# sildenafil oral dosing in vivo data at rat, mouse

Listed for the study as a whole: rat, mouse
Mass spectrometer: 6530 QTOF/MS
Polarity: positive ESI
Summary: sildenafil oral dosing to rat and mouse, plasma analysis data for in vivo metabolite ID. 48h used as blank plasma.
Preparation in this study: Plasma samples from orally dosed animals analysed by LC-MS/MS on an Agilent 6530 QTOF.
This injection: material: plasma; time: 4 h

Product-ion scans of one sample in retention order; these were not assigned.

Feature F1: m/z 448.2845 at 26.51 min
# m/z (Th) | RA
105.072 | 0.32
107.082 | 0.32
110.028 | 1.00
119.085 | 0.50
123.112 | 0.29
129.072 | 0.22
147.113 | 0.67
147.145 | 0.26
148.119 | 0.29
159.111 | 0.24
161.119 | 0.31
174.053 | 0.27
186.119 | 0.25
188.146 | 0.33
199.148 | 0.35
202.161 | 0.23
216.910 | 0.26
221.168 | 0.22
330.832 | 0.25
340.174 | 0.31
354.256 | 0.24
431.113 | 0.22

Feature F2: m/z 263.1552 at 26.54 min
# m/z (Th) | RA
105.061 | 0.16
106.957 | 0.11
114.941 | 0.22
120.093 | 0.15
121.088 | 0.14
122.082 | 0.11
123.089 | 0.11
130.023 | 0.21
130.941 | 0.24
131.079 | 0.14
133.009 | 0.27
144.094 | 0.13
147.082 | 0.17
152.059 | 0.54
153.069 | 1.00
155.089 | 0.12
159.081 | 0.10
161.101 | 0.17
166.081 | 0.10
181.067 | 0.31
218.116 | 0.11
220.042 | 0.14

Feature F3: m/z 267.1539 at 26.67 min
# m/z (Th) | RA
103.059 | 0.22
105.067 | 0.58
105.093 | 0.28
111.079 | 0.28
115.969 | 0.20
119.082 | 0.32
121.098 | 0.31
123.076 | 1.00
123.114 | 0.27
125.008 | 0.29
126.929 | 0.32
129.963 | 0.22
131.079 | 0.28
134.105 | 0.45
135.004 | 0.45
135.070 | 0.22
137.094 | 0.32
140.955 | 0.29
149.092 | 0.24
162.911 | 0.25
169.047 | 0.26
224.102 | 0.19

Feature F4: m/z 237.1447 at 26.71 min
# m/z (Th) | RA
100.931 | 0.29
105.068 | 1.00
107.081 | 0.41
110.101 | 0.39
112.955 | 0.34
115.054 | 0.33
116.057 | 0.25
116.979 | 0.41
117.058 | 0.33
118.064 | 0.46
119.058 | 0.32
119.081 | 0.32
123.079 | 0.79
123.097 | 0.55
124.083 | 0.40
130.059 | 0.54
137.030 | 0.31
139.055 | 0.30
148.115 | 0.39
154.064 | 0.35
155.107 | 0.44
166.061 | 0.51

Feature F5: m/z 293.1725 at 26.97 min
# m/z (Th) | RA
105.067 | 0.97
106.039 | 0.82
109.098 | 0.92
111.042 | 0.62
121.011 | 0.35
121.097 | 0.78
123.055 | 0.40
123.082 | 1.00
130.018 | 0.44
131.083 | 0.48
134.891 | 0.53
138.098 | 0.41
143.085 | 0.36
145.092 | 0.46
148.943 | 0.36
149.129 | 0.42
156.082 | 0.52
158.069 | 0.35
158.097 | 0.45
175.909 | 0.37
222.905 | 0.37
224.124 | 0.42

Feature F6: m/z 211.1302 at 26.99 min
# m/z (Th) | RA
100.932 | 0.66
101.033 | 0.90
106.035 | 0.35
109.066 | 0.55
109.106 | 0.49
109.125 | 0.34
110.102 | 0.22
112.974 | 0.27
116.059 | 0.27
117.067 | 0.93
118.062 | 0.45
118.083 | 0.46
120.959 | 0.38
122.093 | 0.22
129.053 | 0.42
134.889 | 1.00
135.902 | 0.25
138.959 | 0.22
146.112 | 0.25
160.103 | 0.22
170.042 | 0.43
181.075 | 0.31

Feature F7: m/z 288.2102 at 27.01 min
# m/z (Th) | RA
100.932 | 0.35
101.057 | 0.30
105.060 | 0.28
107.085 | 0.28
109.094 | 1.00
114.946 | 0.34
114.979 | 0.27
119.085 | 0.29
121.097 | 0.53
123.076 | 0.65
123.115 | 0.20
127.074 | 0.49
128.059 | 0.25
133.104 | 0.31
138.097 | 0.20
139.086 | 0.31
142.936 | 0.21
145.093 | 0.24
170.956 | 0.21
187.082 | 0.22
193.117 | 0.22
216.096 | 0.24

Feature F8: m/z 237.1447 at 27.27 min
# m/z (Th) | RA
102.042 | 0.51
102.993 | 0.63
104.061 | 0.40
105.068 | 1.00
107.083 | 0.49
111.077 | 0.37
116.063 | 0.56
116.991 | 0.65
121.095 | 0.68
122.953 | 0.70
123.075 | 0.98
123.125 | 0.44
124.084 | 0.63
132.085 | 0.47
134.105 | 0.46
134.894 | 0.46
137.096 | 0.59
138.913 | 0.36
140.049 | 0.47
153.069 | 0.55
160.106 | 0.36
161.053 | 0.55

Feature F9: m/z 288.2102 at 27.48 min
# m/z (Th) | RA
100.929 | 0.37
100.957 | 0.19
105.067 | 0.23
106.069 | 0.28
107.085 | 1.00
108.088 | 0.34
109.097 | 0.42
115.038 | 0.20
121.100 | 0.49
123.079 | 0.46
123.111 | 0.28
124.074 | 0.27
131.083 | 0.33
134.893 | 0.27
139.040 | 0.19
139.083 | 0.67
144.082 | 0.19
149.093 | 0.19
152.112 | 0.23
155.023 | 0.19
169.107 | 0.22
177.144 | 0.24

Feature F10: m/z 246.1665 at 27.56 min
# m/z (Th) | RA
100.926 | 0.88
100.957 | 0.27
102.961 | 0.22
103.006 | 0.25
103.053 | 0.22
105.069 | 0.36
108.088 | 0.37
109.063 | 1.00
109.097 | 0.39
114.031 | 0.22
114.984 | 0.20
116.967 | 0.30
119.087 | 0.27
123.111 | 0.30
140.953 | 0.23
144.925 | 0.45
146.888 | 0.35
149.098 | 0.20
162.927 | 0.20
189.153 | 0.20
214.109 | 0.29
218.064 | 0.21

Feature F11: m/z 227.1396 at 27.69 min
# m/z (Th) | RA
100.929 | 0.47
100.955 | 0.33
105.068 | 0.23
107.048 | 0.11
108.987 | 0.54
109.071 | 0.40
112.045 | 0.12
114.032 | 0.15
118.916 | 0.16
120.958 | 0.12
121.032 | 0.13
121.052 | 0.11
121.099 | 0.17
122.983 | 0.17
123.082 | 0.34
129.069 | 0.13
132.889 | 0.12
137.089 | 0.17
138.950 | 0.24
144.963 | 1.00
158.091 | 0.21
172.945 | 0.23

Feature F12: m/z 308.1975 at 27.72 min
# m/z (Th) | RA
100.937 | 0.20
101.058 | 0.41
107.079 | 0.37
109.021 | 0.20
109.064 | 0.28
111.043 | 0.20
111.082 | 0.31
119.083 | 0.33
121.105 | 0.48
123.080 | 0.30
141.995 | 0.31
159.084 | 0.34
161.030 | 0.22
171.120 | 0.22
188.902 | 0.33
192.902 | 0.60
196.130 | 1.00
197.133 | 0.57
204.900 | 0.39
207.088 | 0.22
223.129 | 0.33
303.736 | 0.31

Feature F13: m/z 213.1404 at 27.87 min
# m/z (Th) | RA
100.933 | 0.15
103.046 | 0.35
103.956 | 0.19
106.063 | 0.21
107.081 | 0.19
107.107 | 0.18
107.899 | 0.21
109.064 | 0.21
115.059 | 0.25
120.946 | 0.15
122.940 | 0.24
122.972 | 0.28
123.033 | 0.18
123.078 | 0.15
125.977 | 0.18
130.081 | 0.25
131.929 | 1.00
140.937 | 0.19
141.046 | 0.31
142.059 | 0.41
158.087 | 0.26
198.129 | 0.19

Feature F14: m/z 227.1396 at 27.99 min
# m/z (Th) | RA
100.931 | 0.34
100.952 | 0.38
104.063 | 0.16
104.079 | 0.11
105.067 | 0.55
105.109 | 0.13
107.083 | 0.30
108.984 | 0.22
109.062 | 0.16
109.098 | 0.21
119.090 | 0.23
120.075 | 0.18
121.060 | 0.15
122.948 | 0.13
123.086 | 0.14
134.898 | 0.18
137.098 | 0.32
144.958 | 1.00
175.055 | 0.12
184.070 | 0.18
186.122 | 0.19
214.123 | 0.16

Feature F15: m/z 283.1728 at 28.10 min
# m/z (Th) | RA
105.069 | 1.00
109.104 | 0.88
111.044 | 0.31
118.913 | 0.31
120.949 | 0.37
121.098 | 0.77
123.080 | 0.39
125.096 | 0.55
128.029 | 0.29
129.071 | 0.30
133.100 | 0.52
134.092 | 0.34
135.031 | 0.36
136.937 | 0.41
136.997 | 0.44
137.084 | 0.30
150.932 | 0.34
151.080 | 0.50
163.108 | 0.36
178.879 | 0.47
183.122 | 0.30
191.084 | 0.41

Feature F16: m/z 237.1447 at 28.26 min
# m/z (Th) | RA
102.993 | 0.47
105.069 | 1.00
109.059 | 0.57
111.044 | 0.26
111.920 | 0.33
116.988 | 0.31
121.059 | 0.27
121.100 | 0.36
122.058 | 0.51
123.082 | 0.54
124.082 | 0.51
128.048 | 0.49
135.096 | 0.27
137.889 | 0.27
139.089 | 0.29
148.088 | 0.45
151.070 | 0.30
152.939 | 0.29
163.064 | 0.34
164.053 | 0.31
164.827 | 0.25
198.124 | 0.25

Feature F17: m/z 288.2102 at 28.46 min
# m/z (Th) | RA
101.064 | 0.22
106.945 | 0.49
107.972 | 0.24
109.095 | 1.00
109.981 | 0.43
110.980 | 0.46
111.080 | 0.45
112.963 | 0.41
119.082 | 0.43
121.095 | 0.41
123.080 | 0.65
123.116 | 0.31
128.939 | 0.27
129.063 | 0.26
140.952 | 0.42
140.972 | 0.30
141.064 | 0.24
142.919 | 0.32
144.012 | 0.30
154.102 | 0.36
194.159 | 0.30
246.108 | 0.24

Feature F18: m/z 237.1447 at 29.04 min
# m/z (Th) | RA
103.006 | 0.45
105.027 | 0.58
105.069 | 1.00
109.066 | 0.77
112.953 | 0.40
112.987 | 0.54
114.944 | 0.47
115.053 | 0.54
116.997 | 0.30
120.080 | 0.36
121.098 | 0.46
122.091 | 0.33
123.083 | 0.51
129.059 | 0.61
132.077 | 0.29
136.891 | 0.32
139.056 | 0.88
140.044 | 0.30
149.116 | 0.45
154.061 | 0.28
165.067 | 0.33
181.062 | 0.28

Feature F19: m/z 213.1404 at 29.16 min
# m/z (Th) | RA
105.068 | 0.35
106.064 | 0.25
109.063 | 0.43
111.037 | 0.20
115.061 | 0.28
117.069 | 0.29
117.102 | 0.17
127.035 | 0.31
128.068 | 0.22
129.066 | 0.45
131.926 | 1.00
131.971 | 0.22
134.891 | 0.29
134.916 | 0.20
138.967 | 0.24
141.063 | 0.32
141.087 | 0.18
152.057 | 0.37
169.056 | 0.31
171.962 | 0.19
185.082 | 0.24
198.058 | 0.37

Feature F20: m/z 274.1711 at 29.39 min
# m/z (Th) | RA
102.980 | 0.20
105.059 | 0.35
107.082 | 0.20
109.064 | 0.44
111.039 | 0.25
111.076 | 0.29
112.994 | 0.20
113.055 | 0.19
119.088 | 0.41
123.121 | 0.24
134.892 | 0.30
135.099 | 0.28
137.061 | 0.19
144.962 | 0.33
146.952 | 0.21
147.119 | 0.19
150.905 | 0.25
168.918 | 0.21
172.955 | 1.00
173.959 | 0.28
173.982 | 0.20
174.954 | 0.41

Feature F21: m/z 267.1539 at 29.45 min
# m/z (Th) | RA
105.068 | 0.62
107.084 | 1.00
109.067 | 0.20
109.962 | 0.25
111.072 | 0.22
112.964 | 0.20
118.072 | 0.24
119.011 | 0.21
119.082 | 0.34
121.104 | 0.21
123.078 | 0.51
123.114 | 0.37
127.107 | 0.20
128.064 | 0.21
133.065 | 0.36
134.894 | 0.36
135.078 | 0.33
137.094 | 0.39
147.058 | 0.25
148.127 | 0.37
175.114 | 0.32
250.076 | 0.22

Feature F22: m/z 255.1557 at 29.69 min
# m/z (Th) | RA
105.072 | 0.03
106.074 | 0.02
107.084 | 0.05
108.985 | 0.21
109.104 | 0.06
111.043 | 0.03
116.993 | 0.04
119.084 | 0.04
121.064 | 0.03
123.082 | 0.08
124.094 | 0.04
133.098 | 0.03
137.094 | 0.03
137.992 | 0.03
144.960 | 0.71
145.963 | 0.05
146.954 | 0.13
171.968 | 0.02
172.954 | 1.00
173.071 | 0.03
173.960 | 0.06
174.951 | 0.21

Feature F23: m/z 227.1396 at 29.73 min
# m/z (Th) | RA
100.932 | 1.00
101.954 | 0.36
105.067 | 0.56
106.059 | 0.21
107.085 | 0.94
108.986 | 0.65
109.060 | 0.64
109.100 | 0.25
114.943 | 0.18
119.092 | 0.33
120.953 | 0.22
121.062 | 0.20
123.082 | 0.32
131.076 | 0.30
134.102 | 0.18
136.064 | 0.22
142.990 | 0.19
144.960 | 0.40
153.052 | 0.20
177.032 | 0.25
184.076 | 0.22
200.138 | 0.27

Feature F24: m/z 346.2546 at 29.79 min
# m/z (Th) | RA
105.080 | 0.37
107.086 | 1.00
107.116 | 0.52
109.072 | 0.34
109.100 | 0.54
111.040 | 0.34
136.033 | 0.39
139.108 | 0.34
141.062 | 0.30
143.079 | 0.30
143.097 | 0.34
149.104 | 0.36
161.059 | 0.30
163.066 | 0.47
166.097 | 0.63
167.098 | 0.39
172.869 | 0.30
174.952 | 0.31
176.942 | 0.68
210.875 | 0.40
212.240 | 0.52
236.231 | 0.73

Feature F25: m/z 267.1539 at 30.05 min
# m/z (Th) | RA
105.069 | 1.00
106.023 | 0.37
107.083 | 0.53
113.056 | 0.44
117.069 | 0.94
119.084 | 0.75
120.952 | 0.73
122.071 | 0.43
123.079 | 0.33
124.070 | 0.45
128.060 | 0.60
128.951 | 0.41
133.064 | 0.40
134.892 | 0.47
136.061 | 0.46
137.088 | 0.39
138.951 | 0.32
149.097 | 0.51
152.901 | 0.38
153.054 | 0.52
158.966 | 0.37
175.106 | 0.32

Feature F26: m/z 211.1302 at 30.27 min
# m/z (Th) | RA
102.038 | 0.26
105.067 | 0.57
107.085 | 0.40
109.057 | 0.85
112.990 | 0.33
115.050 | 0.72
116.042 | 0.27
122.073 | 0.38
122.100 | 0.28
122.965 | 0.36
123.076 | 1.00
129.036 | 0.44
131.935 | 0.36
134.014 | 0.28
134.892 | 0.39
136.920 | 0.32
137.056 | 0.57
139.984 | 0.41
140.049 | 0.33
142.077 | 0.60
166.079 | 0.51
174.984 | 0.26

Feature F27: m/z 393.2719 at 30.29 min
# m/z (Th) | RA
106.031 | 0.13
107.079 | 0.06
117.881 | 0.08
119.083 | 0.02
123.056 | 1.00
124.059 | 0.11
124.094 | 0.03
129.081 | 0.03
134.094 | 0.04
134.112 | 0.03
135.111 | 0.03
151.034 | 0.04
157.083 | 0.04
167.037 | 0.06
174.946 | 0.05
185.091 | 0.03
190.855 | 0.03
196.996 | 0.03
240.034 | 0.02
263.119 | 0.03
283.013 | 0.03
304.988 | 0.02

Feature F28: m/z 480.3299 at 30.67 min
# m/z (Th) | RA
105.070 | 0.65
107.085 | 0.57
123.088 | 0.74
126.050 | 0.50
129.070 | 0.58
133.098 | 0.72
135.112 | 0.57
137.100 | 0.65
147.113 | 0.67
149.095 | 0.48
156.087 | 0.54
159.111 | 0.52
171.117 | 0.48
183.109 | 0.48
186.141 | 0.52
197.126 | 0.47
203.109 | 0.67
209.133 | 0.81
213.169 | 0.85
290.178 | 0.69
319.246 | 1.00
320.235 | 0.60

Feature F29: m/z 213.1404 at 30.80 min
# m/z (Th) | RA
100.933 | 0.86
105.035 | 0.13
105.067 | 1.00
110.953 | 0.20
117.059 | 0.14
120.962 | 0.14
121.063 | 0.13
121.946 | 0.16
128.069 | 0.18
131.931 | 0.34
133.072 | 0.13
134.889 | 0.67
134.931 | 0.13
137.062 | 0.30
138.931 | 0.14
138.989 | 0.13
144.086 | 0.16
155.098 | 0.14
156.070 | 0.25
185.069 | 0.34
186.133 | 0.17
199.025 | 0.14

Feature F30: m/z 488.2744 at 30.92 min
# m/z (Th) | RA
101.017 | 0.30
109.069 | 0.24
110.107 | 0.40
176.951 | 0.25
177.128 | 0.19
189.096 | 0.23
204.981 | 0.22
205.123 | 0.18
213.148 | 0.18
230.891 | 0.25
244.963 | 0.25
258.159 | 0.18
300.163 | 0.28
339.288 | 0.20
409.262 | 0.39
426.265 | 0.43
427.271 | 0.33
452.255 | 1.00
453.250 | 0.35
470.256 | 0.45
471.269 | 0.29
488.268 | 0.74

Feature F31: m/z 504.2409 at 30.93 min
# m/z (Th) | RA
123.079 | 0.80
133.103 | 0.50
133.929 | 0.57
140.067 | 0.56
141.994 | 0.61
150.136 | 0.54
157.091 | 0.54
161.089 | 0.77
161.135 | 0.44
174.058 | 0.54
203.173 | 1.00
272.895 | 0.45
292.069 | 0.60
369.157 | 0.65
382.988 | 0.64
395.149 | 0.45
407.184 | 0.56
413.183 | 0.46
423.214 | 0.82
424.201 | 0.52
425.232 | 0.49
470.219 | 0.80

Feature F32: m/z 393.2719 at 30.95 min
# m/z (Th) | RA
105.071 | 0.05
106.023 | 0.22
106.063 | 0.06
109.099 | 0.14
113.065 | 0.04
123.055 | 1.00
123.122 | 0.07
123.151 | 0.04
124.064 | 0.04
125.088 | 0.04
137.052 | 0.04
148.070 | 0.06
148.118 | 0.04
158.095 | 0.04
161.086 | 0.05
162.905 | 0.06
175.066 | 0.05
200.960 | 0.05
237.115 | 0.04
237.176 | 0.05
260.148 | 0.07
307.080 | 0.05

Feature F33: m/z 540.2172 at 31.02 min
# m/z (Th) | RA
163.065 | 0.19
175.079 | 0.27
175.150 | 0.23
183.105 | 0.19
210.051 | 0.16
276.098 | 0.26
408.192 | 0.27
411.193 | 0.17
422.210 | 0.95
422.290 | 0.18
423.227 | 0.29
424.227 | 0.68
425.215 | 0.30
425.265 | 0.26
429.159 | 0.20
440.325 | 0.22
450.149 | 0.18
463.158 | 0.17
466.196 | 0.42
468.218 | 1.00
469.218 | 0.39
486.255 | 0.17

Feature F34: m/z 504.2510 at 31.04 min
# m/z (Th) | RA
107.088 | 0.50
108.056 | 0.75
129.101 | 0.48
139.075 | 0.74
155.042 | 0.66
185.084 | 0.60
196.045 | 0.87
212.081 | 0.53
247.115 | 0.52
255.104 | 0.78
256.023 | 0.77
281.130 | 0.55
346.129 | 0.63
392.294 | 0.64
413.190 | 0.48
420.200 | 0.68
422.217 | 0.68
423.220 | 1.00
424.237 | 0.75
442.248 | 0.88
468.214 | 0.69
488.246 | 0.75

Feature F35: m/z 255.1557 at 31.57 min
# m/z (Th) | RA
103.053 | 0.04
105.033 | 0.03
105.069 | 0.07
107.084 | 0.07
108.984 | 0.20
109.068 | 0.05
111.041 | 0.05
116.994 | 0.05
119.085 | 0.07
120.966 | 0.06
123.078 | 0.09
128.061 | 0.07
129.062 | 0.05
135.990 | 0.04
144.960 | 1.00
145.070 | 0.03
145.963 | 0.03
146.958 | 0.19
171.966 | 0.04
172.955 | 0.84
173.956 | 0.07
174.953 | 0.17

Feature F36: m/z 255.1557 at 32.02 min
# m/z (Th) | RA
105.067 | 0.04
108.983 | 0.08
109.106 | 0.04
109.974 | 0.04
111.044 | 0.09
116.991 | 0.04
117.068 | 0.05
119.081 | 0.06
121.095 | 0.06
122.948 | 0.05
123.078 | 0.07
127.049 | 0.05
129.071 | 0.04
144.960 | 1.00
145.066 | 0.04
145.963 | 0.05
146.958 | 0.09
172.955 | 0.96
173.049 | 0.04
173.074 | 0.03
173.963 | 0.04
174.952 | 0.21

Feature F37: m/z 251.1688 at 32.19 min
# m/z (Th) | RA
105.068 | 0.97
107.045 | 0.61
108.039 | 0.41
108.090 | 0.43
109.100 | 0.58
112.048 | 0.36
116.992 | 0.42
117.069 | 0.86
118.918 | 0.73
119.078 | 0.81
123.075 | 0.36
129.068 | 0.52
133.098 | 0.34
134.105 | 0.65
134.891 | 0.71
142.080 | 0.32
147.081 | 1.00
149.095 | 0.38
149.961 | 0.53
150.049 | 0.48
159.099 | 0.36
223.047 | 0.38

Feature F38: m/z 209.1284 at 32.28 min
# m/z (Th) | RA
102.996 | 1.00
105.040 | 0.84
105.067 | 0.94
106.066 | 0.67
107.079 | 0.88
108.087 | 0.46
108.909 | 0.49
110.066 | 0.39
117.057 | 0.47
118.919 | 0.35
119.085 | 0.69
119.111 | 0.39
123.071 | 0.41
133.092 | 0.94
133.116 | 0.44
135.078 | 0.83
135.107 | 0.65
136.075 | 0.48
145.085 | 0.62
146.948 | 0.69
150.089 | 0.74
168.078 | 0.78

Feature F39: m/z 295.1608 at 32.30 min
# m/z (Th) | RA
104.988 | 0.36
106.076 | 0.36
107.091 | 0.56
108.078 | 0.40
109.101 | 0.50
118.919 | 0.29
119.082 | 0.77
121.108 | 0.20
123.077 | 1.00
125.090 | 0.20
131.080 | 0.40
131.970 | 0.24
133.100 | 0.29
135.088 | 0.22
136.936 | 0.65
144.096 | 0.20
148.897 | 0.25
157.092 | 0.31
161.144 | 0.20
165.063 | 0.23
171.115 | 0.23
176.993 | 0.25

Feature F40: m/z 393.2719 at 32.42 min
# m/z (Th) | RA
106.027 | 0.14
107.089 | 0.03
109.101 | 0.03
113.107 | 0.03
123.056 | 1.00
123.153 | 0.04
124.055 | 0.11
125.054 | 0.03
133.102 | 0.07
138.086 | 0.04
138.106 | 0.04
142.122 | 0.03
154.091 | 0.04
155.089 | 0.03
167.101 | 0.03
169.081 | 0.03
173.130 | 0.03
190.023 | 0.04
196.126 | 0.03
232.097 | 0.03
262.841 | 0.02
309.043 | 0.03

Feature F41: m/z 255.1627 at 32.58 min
# m/z (Th) | RA
101.063 | 0.05
101.947 | 0.03
104.060 | 0.03
105.037 | 0.03
105.068 | 0.08
108.986 | 0.16
109.063 | 0.05
109.096 | 0.06
116.992 | 0.06
119.009 | 0.05
119.086 | 0.05
120.954 | 0.03
122.065 | 0.03
122.090 | 0.03
123.081 | 0.11
133.099 | 0.07
144.961 | 1.00
146.956 | 0.08
172.955 | 0.97
173.066 | 0.03
173.954 | 0.06
174.951 | 0.18

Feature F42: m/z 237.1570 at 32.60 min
# m/z (Th) | RA
101.009 | 0.30
102.994 | 0.30
104.025 | 0.41
105.072 | 1.00
106.078 | 0.56
110.983 | 0.45
116.061 | 0.35
118.921 | 0.56
121.100 | 0.45
123.073 | 0.95
127.052 | 0.31
128.052 | 0.38
131.058 | 0.35
133.098 | 0.35
134.891 | 0.34
136.931 | 0.52
139.065 | 0.53
140.046 | 0.54
152.064 | 0.32
162.091 | 0.42
166.066 | 0.61
181.083 | 0.38

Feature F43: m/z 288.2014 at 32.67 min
# m/z (Th) | RA
101.053 | 0.48
111.043 | 0.54
115.057 | 0.58
117.068 | 0.48
121.101 | 0.59
121.952 | 0.58
123.082 | 0.67
124.076 | 0.86
135.075 | 0.55
136.083 | 0.48
136.928 | 0.42
141.970 | 0.42
143.088 | 0.95
144.092 | 0.47
153.081 | 0.50
169.096 | 0.42
171.123 | 0.61
174.952 | 0.66
198.120 | 0.50
214.028 | 0.47
214.852 | 0.62
219.061 | 1.00

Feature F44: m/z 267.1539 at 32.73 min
# m/z (Th) | RA
100.924 | 0.28
105.072 | 1.00
106.076 | 0.14
107.080 | 0.49
109.064 | 0.26
109.096 | 0.19
111.039 | 0.13
116.993 | 0.23
117.067 | 0.20
119.084 | 0.49
123.084 | 0.16
124.080 | 0.16
143.088 | 0.19
144.923 | 0.16
147.045 | 0.16
147.078 | 0.19
152.901 | 0.20
153.071 | 0.18
154.073 | 0.18
157.100 | 0.24
160.090 | 0.15
232.041 | 0.23

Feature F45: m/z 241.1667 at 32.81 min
# m/z (Th) | RA
105.067 | 0.68
109.092 | 0.42
110.094 | 0.35
110.945 | 0.37
110.966 | 0.27
113.966 | 0.43
116.997 | 0.25
117.067 | 0.25
119.083 | 0.43
120.956 | 0.55
123.078 | 1.00
130.062 | 0.38
131.085 | 0.41
134.882 | 0.29
138.963 | 0.30
140.060 | 0.30
155.114 | 0.52
156.089 | 0.31
159.079 | 0.41
172.121 | 0.31
173.081 | 0.32
195.149 | 0.53

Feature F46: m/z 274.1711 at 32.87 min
# m/z (Th) | RA
105.031 | 0.75
105.069 | 0.44
107.083 | 0.43
109.064 | 0.24
111.077 | 0.28
112.982 | 0.45
114.986 | 0.36
121.062 | 0.19
123.082 | 0.27
125.093 | 0.19
134.102 | 0.19
136.883 | 0.20
144.959 | 0.36
146.958 | 0.37
147.079 | 0.31
148.908 | 0.21
151.108 | 0.23
165.055 | 0.19
172.958 | 1.00
173.963 | 0.24
182.092 | 0.31
216.116 | 0.19

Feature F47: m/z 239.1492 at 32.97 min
# m/z (Th) | RA
102.032 | 0.22
105.067 | 0.63
107.082 | 0.32
108.057 | 0.53
110.054 | 0.19
110.096 | 0.37
110.976 | 0.28
117.060 | 0.21
118.072 | 0.27
118.981 | 0.26
120.990 | 0.23
121.101 | 0.79
123.050 | 0.31
123.081 | 1.00
123.129 | 0.21
131.084 | 0.22
133.100 | 0.21
139.005 | 0.25
146.093 | 0.25
155.114 | 0.32
165.074 | 0.48
185.121 | 0.27

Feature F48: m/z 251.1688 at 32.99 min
# m/z (Th) | RA
103.000 | 0.17
105.070 | 1.00
107.044 | 0.16
109.060 | 0.13
117.068 | 0.15
119.084 | 0.48
122.067 | 0.31
122.091 | 0.16
123.044 | 0.15
123.074 | 0.24
125.995 | 0.29
127.016 | 0.16
129.072 | 0.34
130.925 | 0.12
131.089 | 0.27
134.889 | 0.15
135.926 | 0.19
138.920 | 0.12
142.075 | 0.14
149.112 | 0.41
155.082 | 0.25
191.105 | 0.12

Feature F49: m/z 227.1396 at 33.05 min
# m/z (Th) | RA
100.933 | 0.68
100.953 | 0.60
104.956 | 0.30
105.074 | 0.40
106.921 | 0.34
107.083 | 0.78
108.077 | 0.46
108.985 | 1.00
109.063 | 0.79
111.043 | 0.19
114.025 | 0.19
117.063 | 0.25
119.074 | 0.39
123.084 | 0.40
127.049 | 0.43
133.066 | 0.19
134.893 | 0.38
144.958 | 0.99
145.013 | 0.18
149.133 | 0.20
158.063 | 0.17
180.088 | 0.18

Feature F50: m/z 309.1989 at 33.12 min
# m/z (Th) | RA
105.068 | 0.68
105.118 | 0.31
108.089 | 1.00
109.028 | 0.74
109.093 | 0.47
111.039 | 0.52
117.084 | 0.35
119.924 | 0.48
121.061 | 0.27
123.080 | 0.43
126.109 | 0.24
137.019 | 0.39
160.119 | 0.25
171.081 | 0.33
172.985 | 0.46
173.016 | 0.33
175.113 | 0.21
184.099 | 0.27
190.071 | 0.23
196.139 | 0.35
263.210 | 0.44
289.960 | 0.39

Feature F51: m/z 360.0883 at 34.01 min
# m/z (Th) | RA
108.984 | 0.02
125.107 | 0.26
126.096 | 0.06
144.961 | 0.15
146.958 | 0.10
172.956 | 1.00
173.959 | 0.09
174.952 | 0.72
175.956 | 0.05

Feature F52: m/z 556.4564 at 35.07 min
# m/z (Th) | RA
104.108 | 0.02
109.100 | 0.17
111.079 | 0.03
111.115 | 0.03
119.086 | 0.03
135.119 | 0.03
199.133 | 0.78
199.247 | 0.03
200.133 | 0.08
201.138 | 0.02
283.264 | 1.00
284.266 | 0.24
284.329 | 0.04
285.269 | 0.03

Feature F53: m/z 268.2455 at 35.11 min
# m/z (Th) | RA
100.063 | 0.18
100.926 | 0.29
105.071 | 1.00
107.085 | 0.70
109.058 | 0.27
109.096 | 0.88
117.069 | 0.19
119.081 | 0.35
121.103 | 0.18
123.079 | 0.46
123.105 | 0.26
143.089 | 0.22
153.083 | 0.27
154.075 | 0.21
155.077 | 0.16
156.098 | 0.15
167.081 | 0.20
171.114 | 0.17
175.098 | 0.25
182.092 | 0.26
194.091 | 0.19
196.118 | 0.15

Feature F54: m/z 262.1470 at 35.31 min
# m/z (Th) | RA
107.076 | 0.10
109.009 | 0.06
141.067 | 0.06
145.068 | 0.06
151.030 | 0.10
153.062 | 0.05
160.115 | 0.05
163.034 | 0.05
172.077 | 0.05
174.089 | 0.06
186.095 | 0.06
187.101 | 0.11
188.101 | 0.07
188.126 | 0.06
202.119 | 0.08
203.129 | 0.13
204.128 | 0.06
232.096 | 0.15
232.143 | 0.06
233.101 | 0.05
246.112 | 1.00
247.118 | 0.31

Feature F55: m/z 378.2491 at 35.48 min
# m/z (Th) | RA
102.986 | 0.03
107.084 | 0.04
109.067 | 0.03
109.099 | 0.04
111.008 | 0.73
111.103 | 0.02
112.012 | 0.03
113.007 | 0.03
123.082 | 0.02
129.019 | 1.00
129.116 | 0.04
130.018 | 0.03
139.003 | 0.27
147.115 | 0.02
150.029 | 0.02
153.097 | 0.02
161.033 | 0.03
182.080 | 0.02
196.066 | 0.02

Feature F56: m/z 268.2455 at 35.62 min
# m/z (Th) | RA
102.059 | 0.30
105.068 | 0.75
106.072 | 0.25
107.079 | 0.27
109.098 | 0.43
111.042 | 0.27
111.077 | 1.00
111.123 | 0.28
119.081 | 0.49
121.092 | 0.26
128.068 | 0.28
129.069 | 0.73
131.055 | 0.27
131.079 | 0.32
135.068 | 0.30
143.040 | 0.25
145.116 | 0.23
155.080 | 0.47
157.095 | 0.38
173.093 | 0.29
182.099 | 0.25
265.077 | 0.27

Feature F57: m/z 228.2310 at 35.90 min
# m/z (Th) | RA
100.952 | 0.31
104.997 | 0.37
105.027 | 0.30
105.073 | 0.34
108.984 | 0.65
109.101 | 0.38
109.964 | 0.37
111.083 | 0.54
115.021 | 0.32
115.054 | 0.33
117.068 | 0.31
118.069 | 1.00
124.078 | 0.41
131.062 | 0.30
142.880 | 0.29
144.070 | 0.30
145.031 | 0.42
177.949 | 0.45
187.140 | 0.29
195.146 | 0.41
197.042 | 0.43
203.093 | 0.50

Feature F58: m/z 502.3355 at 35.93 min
# m/z (Th) | RA
104.108 | 0.75
107.084 | 0.13
109.099 | 0.37
119.084 | 0.16
121.064 | 0.39
121.093 | 0.20
123.114 | 0.12
124.999 | 0.87
133.098 | 0.09
146.982 | 0.30
147.063 | 0.12
151.005 | 0.11
151.148 | 0.11
163.014 | 1.00
166.063 | 0.28
181.020 | 0.08
189.161 | 0.09
219.068 | 0.12
294.107 | 0.09
299.252 | 0.26
382.820 | 0.10
443.249 | 0.14

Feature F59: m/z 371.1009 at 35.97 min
# m/z (Th) | RA
105.072 | 0.03
119.090 | 0.03
133.013 | 0.20
134.010 | 0.04
147.065 | 0.11
149.054 | 0.07
205.019 | 0.06
207.030 | 0.12
222.933 | 0.05
223.946 | 0.04
248.989 | 0.21
249.990 | 0.10
250.968 | 1.00
251.106 | 0.03
251.968 | 0.23
252.969 | 0.11
265.020 | 0.26
266.019 | 0.10
267.002 | 0.41
268.004 | 0.09
268.993 | 0.11
281.049 | 0.17

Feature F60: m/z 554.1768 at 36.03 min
# m/z (Th) | RA
147.065 | 0.08
149.050 | 0.03
199.133 | 0.08
207.033 | 1.00
207.159 | 0.04
208.032 | 0.21
209.032 | 0.12
223.064 | 0.41
224.065 | 0.09
250.974 | 0.03
265.019 | 0.10
266.015 | 0.04
266.999 | 0.95
267.997 | 0.21
268.996 | 0.13
281.051 | 0.70
282.052 | 0.17
283.046 | 0.10
311.296 | 0.06
341.019 | 0.03
355.072 | 0.13
356.073 | 0.04

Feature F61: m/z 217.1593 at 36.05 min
# m/z (Th) | RA
100.027 | 0.04
103.058 | 0.02
105.039 | 0.03
105.068 | 0.02
107.069 | 0.02
109.062 | 0.03
115.055 | 0.08
116.062 | 0.10
118.053 | 0.03
120.077 | 0.05
123.074 | 0.05
126.052 | 0.04
127.056 | 0.36
127.156 | 0.02
128.064 | 1.00
129.068 | 0.46
129.135 | 0.03
130.071 | 0.09
131.080 | 0.04
132.080 | 0.04
141.068 | 0.04
158.088 | 0.02

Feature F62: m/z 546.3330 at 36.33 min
# m/z (Th) | RA
104.107 | 0.57
105.069 | 0.04
105.108 | 0.04
106.050 | 0.05
107.087 | 0.03
119.085 | 0.06
121.100 | 0.03
125.000 | 0.17
129.062 | 0.02
131.087 | 0.03
133.101 | 0.04
166.063 | 0.05
173.021 | 0.02
184.074 | 1.00
185.076 | 0.07
186.076 | 0.02

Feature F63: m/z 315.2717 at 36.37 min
# m/z (Th) | RA
105.070 | 0.23
107.082 | 1.00
109.100 | 0.86
110.103 | 0.17
111.040 | 0.44
115.044 | 0.21
116.059 | 0.22
117.078 | 0.32
119.016 | 0.24
123.090 | 0.20
131.089 | 0.23
134.100 | 0.19
135.111 | 0.20
136.118 | 0.21
138.099 | 0.23
146.095 | 0.42
158.068 | 0.19
164.107 | 0.26
169.100 | 0.21
171.114 | 0.32
201.091 | 0.21
217.111 | 0.22
